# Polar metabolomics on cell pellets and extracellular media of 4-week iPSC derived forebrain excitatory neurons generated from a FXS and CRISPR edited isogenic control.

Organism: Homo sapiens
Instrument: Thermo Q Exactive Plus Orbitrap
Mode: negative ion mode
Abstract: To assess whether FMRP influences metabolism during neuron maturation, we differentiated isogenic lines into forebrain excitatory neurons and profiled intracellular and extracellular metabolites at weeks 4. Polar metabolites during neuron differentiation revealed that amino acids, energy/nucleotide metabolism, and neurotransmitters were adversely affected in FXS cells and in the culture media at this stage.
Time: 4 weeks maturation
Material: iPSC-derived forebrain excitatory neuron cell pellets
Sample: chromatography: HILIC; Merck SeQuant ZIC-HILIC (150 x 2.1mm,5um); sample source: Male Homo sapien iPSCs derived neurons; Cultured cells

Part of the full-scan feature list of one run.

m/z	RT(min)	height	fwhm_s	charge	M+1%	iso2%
160.062	5.63	2.6e5	17	-	-	-
128.071	5.63	2.5e5	31	-	-	-
199.073	5.63	2.5e5	11	-	-	-
135.067	5.63	2.4e5	17	-	-	-
162.078	5.63	2.3e5	17	-	-	-
255.100	5.63	2.2e5	3	-	-	-
205.073	5.63	2.1e5	16	-	-	-
182.046	5.63	2.1e5	10	-	-	-
241.084	5.63	2.1e5	3	-	-	-
242.105	5.63	2.1e5	3	-	-	-
140.045	5.63	2.1e5	16	-	-	-
142.040	5.63	2.0e5	16	-	-	-
143.035	5.63	1.8e5	11	-	-	-
115.029	5.63	1.8e5	14	-	-	-
176.057	5.63	1.8e5	24	-	-	-
104.024	5.63	1.8e5	7	-	-	-
172.051	5.63	1.7e5	8	-	-	-
227.104	5.63	1.6e5	3	-	-	-
232.084	5.63	1.6e5	4	-	-	-
188.093	5.63	1.5e5	16	-	-	-
189.003	5.63	1.5e5	21	-	-	-
177.041	5.63	1.5e5	9	-	-	-
92.032	5.63	1.5e5	18	-	-	-
98.035	5.63	1.5e5	18	-	-	-
231.100	5.63	1.4e5	4	-	-	-
95.060	5.63	1.4e5	17	-	-	-
222.078	5.63	1.3e5	3	-	-	-
216.052	5.63	1.3e5	4	-	-	-
264.100	5.63	1.2e5	4	-	-	-
441.166	5.63	1.2e5	14	-	-	-
384.145	5.63	1.1e5	16	-	-	-
149.071	5.63	1.1e5	8	-	-	-
108.032	5.63	1.1e5	13	-	-	-
97.003	5.63	1.0e5	10	-	-	-
249.089	5.63	1.0e5	3	-	-	-
139.061	5.63	1.0e5	7	-	-	-
273.111	5.63	1.0e5	4	-	-	-
231.088	5.63	9.9e4	4	-	-	-
411.108	5.63	9.9e4	16	-	-	-
237.115	5.63	9.6e4	10	-	-	-
268.095	5.63	9.2e4	4	-	-	-
271.095	5.63	9.2e4	5	-	-	-
253.121	5.63	9.1e4	7	-	-	-
156.066	5.63	8.8e4	63	-	-	-
244.120	5.63	8.6e4	4	-	-	-
250.085	5.63	8.4e4	5	-	-	-
735.271	5.63	8.3e4	9	-	-	-
757.254	5.63	7.9e4	9	-	-	-
158.126	5.63	6.9e4	9	-	-	-
276.101	5.63	6.1e4	6	-	-	-
229.072	5.63	6.1e4	4	-	-	-
282.252	5.63	6.0e4	9	-	-	-
252.089	5.63	5.5e4	4	-	-	-
305.127	5.63	5.5e4	3	-	-	-
427.103	5.64	3.5e5	16	-	-	-
430.122	5.66	1.7e5	12	-	-	-
149.035	5.66	1.5e5	16	-	-	-
237.064	5.66	1.2e5	4	-	-	-
428.135	5.66	6.9e4	13	-	-	-
204.079	5.66	6.1e4	14	-	-	-
555.199	5.66	5.9e4	14	-	-	-
375.135	5.68	2.0e5	10	1	8	-
458.201	5.68	1.3e5	13	-	-	-
119.024	5.71	4.9e5	16	-	-	-
116.024	5.71	4.9e5	16	-	-	-
201.078	5.71	4.4e5	16	-	-	-
214.073	5.71	4.2e5	16	-	-	-
135.055	5.71	4.0e5	18	-	-	-
228.089	5.71	3.3e5	3	-	-	-
200.094	5.71	3.3e5	17	-	-	-
212.094	5.71	3.0e5	18	-	-	-
169.051	5.71	3.0e5	16	-	-	-
188.057	5.71	2.8e5	17	-	-	-
174.078	5.71	2.8e5	18	-	-	-
158.035	5.71	2.7e5	16	-	-	-
243.100	5.71	2.5e5	3	-	-	-
164.082	5.71	2.4e5	27	-	-	-
211.073	5.71	2.4e5	17	-	-	-
178.061	5.71	2.3e5	17	-	-	-
159.030	5.71	2.2e5	18	-	-	-
154.057	5.71	2.2e5	19	-	-	-
230.105	5.71	2.2e5	3	-	-	-
199.062	5.71	2.1e5	14	-	-	-
118.004	5.71	1.9e5	10	-	-	-
239.105	5.71	1.9e5	3	-	-	-
269.116	5.71	1.9e5	4	-	-	-
251.105	5.71	1.8e5	10	-	-	-
229.084	5.71	1.8e5	3	-	-	-
226.073	5.71	1.8e5	3	-	-	-
180.077	5.71	1.7e5	18	-	-	-
107.037	5.71	1.7e5	6	-	-	-
187.072	5.71	1.7e5	19	-	-	-
144.029	5.71	1.7e5	20	-	-	-
158.054	5.71	1.5e5	9	-	-	-
213.078	5.71	1.5e5	11	-	-	-
190.062	5.71	1.5e5	6	-	-	-
230.068	5.71	1.5e5	3	-	-	-
212.057	5.71	1.5e5	11	-	-	-
218.068	5.71	1.5e5	4	-	-	-
267.100	5.71	1.4e5	3	-	-	-
197.083	5.71	1.4e5	11	-	-	-
253.084	5.71	1.4e5	3	-	-	-
246.100	5.71	1.4e5	4	-	-	-
144.019	5.71	1.3e5	10	-	-	-
215.068	5.71	1.3e5	7	-	-	-
244.084	5.71	1.3e5	3	-	-	-
282.111	5.71	1.3e5	4	-	-	-
227.068	5.71	1.3e5	4	-	-	-
207.088	5.71	1.3e5	17	-	-	-
257.116	5.71	1.2e5	3	-	-	-
192.077	5.71	1.1e5	9	-	-	-
294.111	5.71	1.0e5	4	-	-	-
419.043	5.71	1.0e5	11	-	-	-
281.116	5.71	9.9e4	3	-	-	-
254.105	5.71	9.8e4	4	-	-	-
296.127	5.71	9.6e4	4	-	-	-
266.116	5.71	9.6e4	9	-	-	-
226.110	5.71	9.6e4	7	-	-	-
107.060	5.71	9.5e4	10	-	-	-
239.069	5.71	9.0e4	9	-	-	-
96.044	5.71	9.0e4	56	-	-	-
308.127	5.71	8.9e4	4	-	-	-
242.068	5.71	8.5e4	3	-	-	-
285.111	5.71	8.3e4	4	-	-	-
157.076	5.71	8.2e4	9	-	-	-
256.084	5.71	8.2e4	4	-	-	-
199.098	5.71	8.2e4	11	-	-	-
259.095	5.71	8.1e4	6	-	-	-
283.132	5.71	8.0e4	4	-	-	-
270.112	5.71	7.7e4	5	-	-	-
164.115	5.71	7.5e4	9	-	-	-
227.094	5.71	7.0e4	4	-	-	-
265.121	5.71	6.9e4	3	-	-	-
263.105	5.71	6.8e4	3	-	-	-
256.095	5.71	6.8e4	4	-	-	-
287.126	5.71	6.6e4	10	-	-	-
260.115	5.71	6.5e4	4	-	-	-
321.122	5.71	6.5e4	6	-	-	-
290.116	5.71	6.3e4	3	-	-	-
269.080	5.71	6.2e4	6	-	-	-
238.074	5.71	6.1e4	7	-	-	-
254.116	5.71	6.1e4	3	-	-	-
241.121	5.71	6.0e4	6	-	-	-
226.084	5.71	5.9e4	4	-	-	-
293.116	5.71	5.8e4	4	-	-	-
425.172	5.71	5.4e4	17	-	-	-
458.182	5.71	5.3e4	11	-	-	-
676.180	5.73	1.7e5	11	1	26	-
126.019	5.73	1.6e5	26	-	-	-
84.044	5.73	1.4e5	29	-	-	-
113.060	5.73	7.3e4	9	-	-	-
463.164	5.73	3.1e5	10	1	24	-
448.180	5.73	1.6e5	53	-	-	-
93.033	5.75	4.9e5	40	-	-	-
124.990	5.75	3.2e5	16	-	-	-
489.035	5.75	2.8e5	9	1	22	18
116.049	5.75	2.8e5	17	-	-	-
139.006	5.75	8.0e4	16	-	-	-
322.069	5.75	7.9e4	11	-	-	-
407.173	5.76	5.9e4	6	-	-	-
150.038	5.78	1.1e5	19	-	-	-
142.065	5.78	9.6e4	17	-	-	-
176.002	5.78	7.5e4	10	-	-	-
414.171	5.78	7.3e4	10	-	-	-
406.127	5.78	6.0e4	11	1	16	-
429.154	5.78	1.9e5	10	1	25	-
225.064	5.80	4.0e5	13	-	-	-
642.171	5.80	7.4e4	13	1	29	-
322.009	5.80	6.2e4	10	-	-	-
237.104	5.80	6.0e4	3	-	-	-
241.038	5.80	5.9e4	11	-	-	-
833.204	5.80	5.9e4	6	-	-	-
451.137	5.80	5.5e4	10	1	22	-
93.045	5.82	3.6e5	22	-	-	-
158.060	5.82	2.6e5	22	-	-	-
144.045	5.82	2.5e5	23	-	-	-
106.980	5.82	1.8e5	49	-	-	-
208.047	5.82	1.4e5	27	-	-	-
104.034	5.82	1.2e5	23	-	-	-
377.048	5.82	1.2e5	10	1	19	-
72.008	5.82	8.4e4	67	-	-	-
336.132	5.82	6.5e4	22	-	-	-
320.063	5.83	1.2e5	17	-	-	-
338.074	5.85	4.0e5	15	1	13	-
494.076	5.85	1.1e5	18	1	19	-
220.084	5.85	7.1e4	10	-	-	-
110.975	5.85	5.4e4	17	-	-	-
265.057	5.87	9.0e4	16	-	-	-
320.012	5.87	7.7e4	13	-	-	-
139.014	5.87	6.6e4	10	-	-	-
136.039	5.87	6.4e4	14	-	-	-
124.059	5.87	5.5e4	16	-	-	-
126.055	5.92	8.0e4	93	-	-	-
194.905	5.92	6.9e4	33	-	-	-
438.080	5.94	4.1e5	17	1	19	-
149.035	5.94	1.2e5	30	-	-	-
460.063	5.94	1.2e5	13	1	14	-
201.089	5.94	1.1e5	33	-	-	-
182.056	5.94	7.8e4	19	-	-	-
123.067	5.94	6.3e4	25	-	-	-
